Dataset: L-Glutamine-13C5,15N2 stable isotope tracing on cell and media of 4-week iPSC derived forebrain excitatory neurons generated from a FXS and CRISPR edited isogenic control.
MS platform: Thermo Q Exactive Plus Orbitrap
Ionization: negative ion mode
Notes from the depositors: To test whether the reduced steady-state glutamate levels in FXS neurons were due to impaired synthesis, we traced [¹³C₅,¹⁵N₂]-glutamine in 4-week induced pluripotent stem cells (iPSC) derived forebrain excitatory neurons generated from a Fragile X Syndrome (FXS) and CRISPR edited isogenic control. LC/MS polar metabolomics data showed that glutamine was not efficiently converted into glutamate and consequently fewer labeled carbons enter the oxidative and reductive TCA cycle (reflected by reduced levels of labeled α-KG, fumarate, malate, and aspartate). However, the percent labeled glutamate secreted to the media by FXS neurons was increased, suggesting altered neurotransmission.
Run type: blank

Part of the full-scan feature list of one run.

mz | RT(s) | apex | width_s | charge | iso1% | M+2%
92.974 | 256 | 6.2e4 | 14 | - | - | -
220.082 | 258 | 1.2e5 | 13 | - | - | -
423.021 | 258 | 6.2e4 | 13 | - | - | -
160.006 | 259 | 9.9e4 | 14 | - | - | -
154.050 | 259 | 5.7e4 | 29 | - | - | -
521.100 | 259 | 8.4e4 | 12 | - | - | -
554.176 | 259 | 5.2e4 | 13 | 1 | 24 | -
303.110 | 261 | 2.1e5 | 20 | - | - | -
325.092 | 261 | 8.7e4 | 22 | - | - | -
260.123 | 261 | 1.9e5 | 21 | 1 | 13 | -
240.085 | 261 | 1.4e5 | 20 | - | - | -
577.190 | 261 | 1.1e5 | 15 | - | - | -
81.044 | 262 | 2.6e5 | 47 | - | - | -
131.035 | 262 | 2.5e5 | 6 | - | - | -
164.034 | 262 | 2.3e5 | 13 | - | - | -
110.957 | 262 | 2.1e5 | 12 | - | - | -
218.563 | 262 | 1.5e5 | 24 | - | - | -
177.040 | 262 | 1.1e5 | 16 | - | - | -
688.197 | 262 | 1.0e5 | 14 | - | - | -
135.066 | 262 | 5.4e4 | 12 | - | - | -
174.066 | 262 | 5.2e4 | 6 | - | - | -
251.051 | 262 | 3.2e5 | 16 | 1 | 9 | -
468.166 | 262 | 3.1e5 | 12 | 1 | 19 | 9
479.197 | 262 | 2.8e5 | 26 | - | - | -
553.173 | 262 | 2.1e5 | 14 | - | - | -
88.039 | 263 | 3.6e5 | 13 | - | - | -
322.077 | 263 | 2.8e5 | 19 | - | - | -
281.099 | 263 | 2.6e5 | 16 | - | - | -
400.055 | 263 | 1.3e5 | 17 | - | - | -
139.006 | 263 | 7.8e4 | 29 | - | - | -
576.188 | 264 | 3.8e5 | 17 | - | - | -
445.200 | 264 | 1.0e5 | 12 | - | - | -
601.165 | 265 | 4.0e5 | 19 | - | - | -
146.081 | 265 | 2.8e5 | 19 | - | - | -
220.047 | 265 | 9.6e4 | 17 | - | - | -
480.201 | 265 | 8.4e4 | 22 | - | - | -
553.222 | 265 | 7.4e4 | 17 | - | - | -
522.221 | 265 | 5.9e4 | 13 | - | - | -
598.170 | 265 | 5.7e4 | 16 | 1 | 32 | -
185.027 | 265 | 5.0e4 | 103 | - | - | -
321.081 | 265 | 7.7e4 | 20 | - | - | -
244.100 | 265 | 6.3e4 | 16 | - | - | -
103.998 | 266 | 9.3e4 | 100 | - | - | -
117.055 | 266 | 6.5e4 | 19 | - | - | -
567.218 | 266 | 5.0e4 | 14 | 1 | 33 | -
288.109 | 267 | 1.2e5 | 18 | - | - | -
88.039 | 268 | 3.5e5 | 17 | - | - | -
602.169 | 268 | 1.3e5 | 17 | - | - | -
218.112 | 268 | 1.0e5 | 14 | - | - | -
630.243 | 268 | 7.2e4 | 17 | 1 | 30 | -
623.147 | 268 | 7.1e4 | 18 | 1 | 28 | -
545.236 | 268 | 8.6e4 | 26 | 1 | 37 | -
136.050 | 269 | 2.5e5 | 7 | - | - | -
360.157 | 269 | 1.7e5 | 24 | - | - | -
243.081 | 269 | 1.7e5 | 17 | 1 | 23 | -
266.104 | 269 | 1.2e5 | 19 | - | - | -
578.200 | 269 | 1.1e5 | 15 | 1 | 30 | -
655.220 | 269 | 1.1e5 | 14 | 1 | 42 | -
219.101 | 269 | 7.0e4 | 16 | - | - | -
136.039 | 269 | 5.1e4 | 17 | - | - | -
526.223 | 270 | 8.2e4 | 15 | 1 | 40 | -
248.093 | 270 | 6.4e4 | 18 | - | - | -
91.029 | 271 | 5.5e5 | 21 | - | - | -
131.035 | 271 | 3.8e5 | 6 | - | - | -
148.051 | 271 | 3.5e5 | 7 | - | - | -
157.051 | 271 | 3.0e5 | 19 | - | - | -
84.950 | 271 | 2.7e5 | 11 | - | - | -
138.066 | 271 | 1.5e5 | 26 | - | - | -
162.019 | 271 | 1.2e5 | 13 | - | - | -
172.062 | 271 | 1.2e5 | 13 | - | - | -
184.062 | 271 | 9.4e4 | 16 | - | - | -
210.078 | 271 | 8.7e4 | 13 | - | - | -
152.046 | 271 | 8.6e4 | 39 | - | - | -
214.073 | 271 | 7.9e4 | 16 | - | - | -
213.089 | 271 | 7.6e4 | 21 | - | - | -
190.073 | 271 | 7.4e4 | 23 | - | - | -
183.067 | 271 | 7.2e4 | 14 | - | - | -
196.062 | 271 | 6.8e4 | 6 | - | - | -
203.093 | 271 | 6.6e4 | 19 | - | - | -
133.059 | 271 | 6.5e4 | 21 | - | - | -
188.057 | 271 | 6.3e4 | 4 | - | - | -
191.057 | 271 | 6.2e4 | 16 | - | - | -
89.013 | 271 | 5.9e4 | 6 | - | - | -
334.111 | 271 | 5.9e4 | 20 | - | - | -
572.212 | 271 | 5.8e4 | 17 | - | - | -
176.082 | 271 | 5.5e4 | 10 | - | - | -
120.019 | 271 | 5.4e4 | 11 | - | - | -
135.030 | 271 | 5.3e4 | 10 | - | - | -
140.046 | 271 | 5.0e4 | 6 | - | - | -
188.093 | 271 | 5.0e4 | 6 | - | - | -
302.065 | 271 | 8.2e4 | 9 | - | - | -
181.017 | 272 | 1.1e5 | 13 | - | - | -
158.045 | 272 | 8.1e4 | 26 | - | - | -
242.582 | 272 | 6.8e4 | 16 | - | - | -
228.089 | 272 | 6.3e4 | 13 | - | - | -
374.088 | 272 | 5.8e4 | 17 | - | - | -
156.056 | 272 | 5.5e4 | 6 | - | - | -
570.213 | 272 | 4.5e5 | 17 | 1 | 29 | -
258.075 | 272 | 1.8e5 | 24 | - | - | -
421.192 | 272 | 1.5e5 | 20 | 1 | 21 | -
80.964 | 274 | 3.9e5 | 14 | - | - | -
202.072 | 274 | 2.7e5 | 32 | - | - | -
435.064 | 274 | 2.2e5 | 10 | 1 | 18 | 40
144.102 | 274 | 1.4e5 | 19 | - | - | -
278.104 | 274 | 1.3e5 | 21 | - | - | -
410.087 | 274 | 1.2e5 | 13 | - | - | -
725.195 | 274 | 1.0e5 | 11 | - | - | -
307.078 | 275 | 5.8e4 | 13 | - | - | -
307.166 | 275 | 5.2e4 | 8 | - | - | -
117.033 | 276 | 3.9e5 | 24 | - | - | -
190.036 | 276 | 3.7e5 | 20 | - | - | -
373.084 | 276 | 2.4e5 | 20 | - | - | -
307.127 | 276 | 1.6e5 | 17 | - | - | -
82.016 | 276 | 5.7e4 | 20 | - | - | -
542.147 | 277 | 3.1e5 | 16 | 1 | 23 | -
148.051 | 278 | 2.5e5 | 7 | - | - | -
235.076 | 278 | 1.7e5 | 13 | - | - | -
78.136 | 278 | 7.4e4 | 7 | - | - | -
508.076 | 278 | 7.1e4 | 27 | - | - | -
131.035 | 279 | 2.1e5 | 6 | - | - | -
352.106 | 279 | 1.1e5 | 23 | - | - | -
75.360 | 279 | 7.4e4 | 10 | - | - | -
236.105 | 279 | 6.5e4 | 19 | - | - | -
307.283 | 280 | 5.2e4 | 9 | - | - | -
309.118 | 281 | 5.2e5 | 23 | - | - | -
80.964 | 281 | 3.9e5 | 27 | - | - | -
137.071 | 281 | 2.7e5 | 24 | - | - | -
307.131 | 281 | 2.3e5 | 23 | 1 | 17 | -
207.080 | 281 | 1.2e5 | 10 | - | - | -
615.233 | 281 | 1.0e5 | 13 | - | - | -
700.218 | 281 | 9.9e4 | 19 | - | - | -
307.089 | 281 | 9.9e4 | 21 | - | - | -
343.073 | 281 | 8.3e4 | 16 | - | - | -
76.778 | 281 | 7.6e4 | 23 | - | - | -
307.136 | 281 | 7.3e4 | 20 | - | - | -
659.222 | 281 | 6.8e4 | 19 | - | - | -
230.132 | 281 | 6.0e4 | 13 | - | - | -
525.068 | 281 | 5.6e4 | 20 | - | - | -
675.239 | 281 | 1.0e5 | 23 | 1 | 39 | -
348.107 | 282 | 2.2e5 | 11 | - | - | -
235.072 | 282 | 1.3e5 | 18 | - | - | -
174.055 | 282 | 9.2e4 | 13 | - | - | -
208.061 | 282 | 6.8e4 | 19 | - | - | -
190.050 | 282 | 6.4e4 | 13 | - | - | -
72.992 | 282 | 5.2e4 | 14 | - | - | -
163.039 | 282 | 5.0e4 | 6 | - | - | -
134.046 | 284 | 4.4e5 | 214 | - | - | -
82.028 | 284 | 3.5e5 | 17 | - | - | -
148.051 | 284 | 2.8e5 | 34 | - | - | -
131.035 | 284 | 2.7e5 | 6 | - | - | -
661.244 | 284 | 2.5e5 | 23 | 1 | 36 | 13
486.172 | 284 | 1.9e5 | 23 | 1 | 25 | -
176.071 | 284 | 1.6e5 | 48 | - | - | -
94.028 | 284 | 1.4e5 | 62 | - | - | -
326.105 | 284 | 1.3e5 | 18 | - | - | -
634.245 | 284 | 1.1e5 | 10 | 1 | 46 | -
233.093 | 284 | 1.1e5 | 23 | - | - | -
75.361 | 284 | 9.8e4 | 6 | - | - | -
326.145 | 284 | 9.7e4 | 11 | - | - | -
216.089 | 284 | 8.9e4 | 19 | - | - | -
200.093 | 284 | 8.6e4 | 7 | - | - | -
660.247 | 284 | 5.7e4 | 20 | - | - | -
128.053 | 284 | 5.5e4 | 23 | - | - | -
94.003 | 284 | 5.5e4 | 6 | - | - | -
218.046 | 284 | 5.1e4 | 11 | - | - | -
686.223 | 284 | 1.2e5 | 16 | 1 | 37 | 21
264.124 | 284 | 1.2e5 | 13 | - | - | -
685.200 | 284 | 7.5e4 | 15 | - | - | -
451.028 | 284 | 5.8e4 | 23 | - | - | -
537.213 | 284 | 5.8e4 | 12 | - | - | -
144.081 | 285 | 4.6e5 | 18 | - | - | -
627.259 | 285 | 4.3e5 | 10 | 1 | 31 | 8
389.121 | 285 | 3.4e5 | 9 | 1 | 15 | -
180.066 | 285 | 1.2e5 | 14 | - | - | -
641.255 | 285 | 1.1e5 | 7 | 1 | 32 | -
397.125 | 285 | 7.9e4 | 16 | - | - | -
600.261 | 285 | 5.7e4 | 11 | 1 | 41 | -
141.070 | 285 | 5.4e4 | 11 | - | - | -
72.008 | 285 | 5.3e4 | 7 | - | - | -
677.160 | 285 | 1.5e5 | 7 | 1 | 27 | -
626.262 | 285 | 1.1e5 | 7 | - | - | -
652.237 | 285 | 1.0e5 | 7 | - | - | -
519.090 | 285 | 5.3e4 | 10 | - | - | -
149.060 | 286 | 1.4e5 | 17 | - | - | -
72.798 | 286 | 1.4e5 | 7 | - | - | -
643.176 | 286 | 1.2e5 | 14 | - | - | -
168.081 | 286 | 1.1e5 | 16 | - | - | -
174.092 | 286 | 8.2e4 | 13 | - | - | -
663.279 | 286 | 5.6e4 | 21 | - | - | -
663.163 | 287 | 5.8e4 | 9 | - | - | -
462.145 | 287 | 5.7e4 | 9 | - | - | -
281.027 | 288 | 1.2e5 | 10 | - | - | -
224.090 | 288 | 1.0e5 | 24 | - | - | -
638.301 | 288 | 9.7e4 | 13 | 1 | 41 | -
225.089 | 288 | 9.4e4 | 6 | - | - | -
547.156 | 288 | 8.9e4 | 15 | - | - | -
118.065 | 288 | 8.6e4 | 17 | - | - | -
396.114 | 288 | 7.9e4 | 7 | - | - | -
351.086 | 288 | 5.1e4 | 7 | - | - | -
355.136 | 288 | 1.7e5 | 10 | - | - | -
666.333 | 288 | 6.3e4 | 4 | - | - | -
323.107 | 289 | 9.9e4 | 28 | - | - | -
502.011 | 289 | 7.3e4 | 11 | - | - | -
146.060 | 289 | 6.6e4 | 17 | - | - | -
142.065 | 289 | 6.5e4 | 14 | - | - | -
110.043 | 289 | 6.1e4 | 6 | - | - | -
329.133 | 289 | 5.8e4 | 13 | - | - | -
170.091 | 291 | 3.9e5 | 13 | - | - | -
214.108 | 291 | 2.9e5 | 20 | - | - | -
542.203 | 291 | 2.3e5 | 16 | - | - | -
328.233 | 291 | 1.5e5 | 3 | - | - | -
140.071 | 291 | 8.5e4 | 53 | - | - | -
119.049 | 291 | 7.5e4 | 13 | - | - | -
139.006 | 291 | 6.1e4 | 17 | - | - | -
578.108 | 291 | 8.5e4 | 23 | - | - | -
93.033 | 292 | 5.1e5 | 39 | - | - | -
269.062 | 292 | 2.6e5 | 28 | - | - | -
78.955 | 292 | 1.6e5 | 10 | - | - | -
165.068 | 292 | 1.1e5 | 14 | - | - | -
428.159 | 292 | 1.1e5 | 4 | - | - | -
164.082 | 292 | 9.5e4 | 14 | - | - | -
652.317 | 292 | 9.0e4 | 9 | - | - | -
164.055 | 292 | 7.9e4 | 7 | - | - | -
134.041 | 292 | 5.9e4 | 6 | - | - | -
245.122 | 292 | 5.8e4 | 12 | - | - | -
188.092 | 292 | 5.7e4 | 11 | - | - | -
73.012 | 293 | 5.5e5 | 7 | - | - | -
87.044 | 293 | 4.1e5 | 237 | - | - | -
73.028 | 293 | 2.6e5 | 222 | - | - | -
164.078 | 293 | 2.0e5 | 6 | - | - | -
110.096 | 293 | 1.9e5 | 7 | - | - | -
328.100 | 293 | 1.7e5 | 4 | - | - | -
327.995 | 293 | 1.7e5 | 7 | - | - | -
166.078 | 293 | 1.3e5 | 13 | - | - | -
119.034 | 293 | 1.2e5 | 33 | - | - | -
427.971 | 293 | 1.2e5 | 25 | - | - | -
543.206 | 293 | 8.0e4 | 10 | - | - | -
297.243 | 293 | 6.4e4 | 7 | - | - | -
629.179 | 294 | 1.2e5 | 26 | - | - | -
328.007 | 295 | 4.8e5 | 11 | - | - | -
328.089 | 295 | 3.7e5 | 13 | - | - | -
244.119 | 295 | 3.6e5 | 18 | - | - | -
162.055 | 295 | 1.2e5 | 43 | - | - | -
131.083 | 295 | 8.6e4 | 17 | - | - | -
97.044 | 295 | 7.6e4 | 13 | - | - | -
594.278 | 295 | 1.1e5 | 34 | - | - | -
147.067 | 296 | 1.9e5 | 6 | - | - | -
124.050 | 296 | 1.8e5 | 8 | - | - | -
138.066 | 296 | 1.3e5 | 7 | - | - | -
87.039 | 296 | 7.5e4 | 11 | - | - | -
558.296 | 297 | 8.6e4 | 23 | - | - | -
78.955 | 298 | 3.9e5 | 14 | - | - | -
232.119 | 298 | 3.8e5 | 18 | - | - | -
274.129 | 298 | 2.8e5 | 31 | 1 | 23 | -
328.242 | 298 | 2.7e5 | 12 | - | - | -
85.028 | 298 | 1.7e5 | 8 | - | - | -
351.030 | 298 | 1.3e5 | 18 | - | - | -
238.108 | 298 | 7.5e4 | 15 | - | - | -
328.106 | 298 | 2.8e5 | 10 | - | - | -
592.278 | 298 | 1.2e5 | 20 | - | - | -
596.119 | 298 | 9.8e4 | 24 | - | - | -
585.288 | 299 | 4.3e5 | 18 | - | - | -
105.045 | 299 | 3.8e5 | 11 | - | - | -
131.034 | 299 | 3.8e5 | 6 | - | - | -
150.066 | 299 | 3.1e5 | 8 | - | - | -
108.019 | 299 | 1.7e5 | 6 | - | - | -
114.018 | 299 | 1.6e5 | 14 | - | - | -
135.055 | 299 | 1.5e5 | 28 | - | - | -
987.154 | 299 | 1.3e5 | 21 | - | - | -
165.040 | 299 | 1.0e5 | 11 | - | - | -
226.108 | 299 | 8.2e4 | 20 | - | - | -
82.262 | 299 | 7.3e4 | 16 | - | - | -
116.034 | 299 | 7.1e4 | 40 | - | - | -
115.050 | 299 | 5.5e4 | 6 | - | - | -
593.274 | 299 | 3.1e5 | 34 | - | - | -
660.105 | 299 | 1.8e5 | 17 | - | - | -
618.332 | 301 | 1.8e5 | 22 | - | - | -
73.123 | 301 | 1.2e5 | 7 | - | - | -
366.000 | 301 | 9.8e4 | 14 | - | - | -
127.050 | 301 | 6.9e4 | 8 | - | - | -
269.212 | 301 | 6.7e4 | 23 | - | - | -
268.063 | 301 | 5.0e4 | 8 | - | - | -
294.145 | 301 | 4.7e5 | 22 | 1 | 16 | -
586.291 | 301 | 1.3e5 | 17 | - | - | -
590.301 | 301 | 8.5e4 | 22 | - | - | -
74.023 | 302 | 2.4e5 | 239 | - | - | -
604.317 | 302 | 1.7e5 | 22 | - | - | -
194.118 | 302 | 1.5e5 | 23 | - | - | -
208.097 | 302 | 7.2e4 | 10 | - | - | -
121.028 | 303 | 3.6e5 | 41 | - | - | -
328.232 | 303 | 2.7e5 | 7 | - | - | -
986.152 | 303 | 2.6e5 | 20 | - | - | -
327.985 | 303 | 2.1e5 | 17 | - | - | -
328.100 | 303 | 1.7e5 | 6 | - | - | -
160.061 | 303 | 1.3e5 | 16 | - | - | -
170.118 | 303 | 1.2e5 | 20 | - | - | -
111.019 | 303 | 8.4e4 | 21 | - | - | -
428.159 | 303 | 8.1e4 | 19 | - | - | -
103.998 | 303 | 7.5e4 | 21 | - | - | -
138.019 | 303 | 6.3e4 | 10 | - | - | -
251.096 | 303 | 5.5e4 | 10 | - | - | -
605.320 | 304 | 8.2e4 | 10 | - | - | -
84.008 | 305 | 3.4e5 | 190 | - | - | -
110.096 | 305 | 3.4e5 | 20 | - | - | -
131.035 | 305 | 2.8e5 | 6 | - | - | -
292.123 | 305 | 2.0e5 | 12 | - | - | -
140.107 | 305 | 1.6e5 | 26 | - | - | -
71.012 | 305 | 1.4e5 | 8 | - | - | -
212.129 | 305 | 1.0e5 | 16 | - | - | -
115.058 | 305 | 9.9e4 | 20 | - | - | -
173.046 | 305 | 9.6e4 | 17 | - | - | -
78.958 | 305 | 7.4e4 | 9 | - | - | -
134.096 | 305 | 7.4e4 | 9 | - | - | -
97.045 | 305 | 6.8e4 | 9 | - | - | -
151.039 | 305 | 6.6e4 | 14 | - | - | -
191.093 | 305 | 6.0e4 | 6 | - | - | -
581.127 | 305 | 7.5e4 | 11 | - | - | -
87.044 | 306 | 3.3e5 | 13 | - | - | -
85.028 | 306 | 2.5e5 | 16 | - | - | -
292.127 | 306 | 1.2e5 | 3 | - | - | -
108.044 | 306 | 9.3e4 | 28 | - | - | -
327.996 | 306 | 9.3e4 | 4 | - | - | -
297.243 | 306 | 6.6e4 | 8 | - | - | -
141.018 | 306 | 5.1e4 | 10 | - | - | -
390.158 | 306 | 1.6e5 | 11 | - | - | -
327.848 | 306 | 1.4e5 | 5 | - | - | -
193.071 | 308 | 9.6e4 | 23 | - | - | -
248.080 | 308 | 8.8e4 | 4 | - | - | -
170.081 | 308 | 8.2e4 | 6 | - | - | -
126.055 | 308 | 7.9e4 | 14 | - | - | -
139.006 | 308 | 7.2e4 | 13 | - | - | -
632.347 | 308 | 8.5e4 | 9 | - | - | -
71.012 | 309 | 1.1e5 | 16 | - | - | -
144.065 | 309 | 9.8e4 | 18 | - | - | -
96.008 | 309 | 8.3e4 | 14 | - | - | -
136.990 | 309 | 7.4e4 | 18 | - | - | -
216.088 | 309 | 6.2e4 | 6 | - | - | -
392.066 | 309 | 5.2e4 | 9 | - | - | -
648.225 | 309 | 5.6e4 | 12 | - | - | -
580.124 | 310 | 2.6e5 | 13 | - | - | -
680.083 | 310 | 8.2e4 | 17 | - | - | -
133.065 | 310 | 8.2e4 | 18 | - | - | -
99.044 | 310 | 7.3e4 | 20 | - | - | -
213.089 | 310 | 6.1e4 | 6 | - | - | -
115.050 | 310 | 5.8e4 | 14 | - | - | -
185.027 | 310 | 5.6e4 | 11 | - | - | -
117.033 | 310 | 5.2e4 | 13 | - | - | -
388.128 | 311 | 3.8e5 | 9 | 1 | 16 | -
544.219 | 312 | 3.5e5 | 11 | 1 | 26 | -
170.996 | 312 | 2.3e5 | 40 | - | - | -
97.028 | 312 | 9.0e4 | 24 | - | - | -
80.010 | 312 | 8.0e4 | 18 | - | - | -
90.970 | 312 | 7.4e4 | 9 | - | - | -
99.007 | 312 | 5.7e4 | 13 | - | - | -
144.044 | 312 | 5.2e4 | 6 | - | - | -
679.080 | 312 | 4.6e5 | 16 | - | - | -
574.175 | 312 | 5.2e4 | 9 | - | - | -
130.081 | 313 | 4.6e5 | 7 | - | - | -
131.083 | 313 | 2.4e5 | 6 | - | - | -
502.011 | 313 | 1.7e5 | 7 | 1 | 24 | -
130.075 | 313 | 1.4e5 | 14 | - | - | -
314.123 | 313 | 1.1e5 | 17 | - | - | -
103.039 | 313 | 1.1e5 | 18 | - | - | -
135.970 | 313 | 1.0e5 | 18 | - | - | -
220.080 | 313 | 8.8e4 | 7 | - | - | -
116.016 | 313 | 6.1e4 | 11 | - | - | -
549.154 | 313 | 5.7e4 | 7 | - | - | -
127.075 | 313 | 5.4e4 | 13 | - | - | -
972.228 | 313 | 5.2e4 | 6 | - | - | -
539.134 | 314 | 1.2e5 | 34 | - | - | -
238.127 | 314 | 6.4e4 | 23 | - | - | -
130.081 | 315 | 5.2e5 | 9 | - | - | -
639.150 | 315 | 2.7e5 | 6 | 1 | 24 | 13
643.176 | 315 | 1.6e5 | 7 | 1 | 35 | -
122.024 | 315 | 1.2e5 | 27 | - | - | -
413.023 | 315 | 9.6e4 | 6 | - | - | -
292.127 | 315 | 6.1e4 | 4 | - | - | -
389.121 | 315 | 6.0e4 | 7 | - | - | -
685.201 | 315 | 5.9e4 | 13 | - | - | -
481.122 | 315 | 5.5e4 | 6 | - | - | -
224.090 | 315 | 5.3e4 | 4 | - | - | -
445.217 | 315 | 5.3e4 | 3 | - | - | -
474.091 | 315 | 5.4e4 | 6 | - | - | -
146.965 | 316 | 1.4e5 | 6 | - | - | -
188.092 | 316 | 1.3e5 | 14 | - | - | -
172.957 | 316 | 1.1e5 | 9 | - | - | -
235.953 | 316 | 9.7e4 | 5 | - | - | -
396.114 | 316 | 8.8e4 | 7 | - | - | -
133.040 | 316 | 7.6e4 | 13 | - | - | -
185.118 | 316 | 7.0e4 | 11 | - | - | -
158.071 | 316 | 6.5e4 | 10 | - | - | -
218.103 | 316 | 5.9e4 | 17 | - | - | -
167.057 | 316 | 5.4e4 | 17 | - | - | -
588.127 | 316 | 3.1e5 | 5 | 1 | 21 | -
322.069 | 316 | 2.0e5 | 5 | - | - | -
611.230 | 316 | 8.9e4 | 7 | - | - | -
552.222 | 316 | 7.1e4 | 6 | - | - | -
373.092 | 318 | 4.4e5 | 7 | 1 | 14 | -
220.064 | 318 | 4.4e5 | 13 | 1 | 9 | -
137.103 | 318 | 4.2e5 | 14 | - | - | -
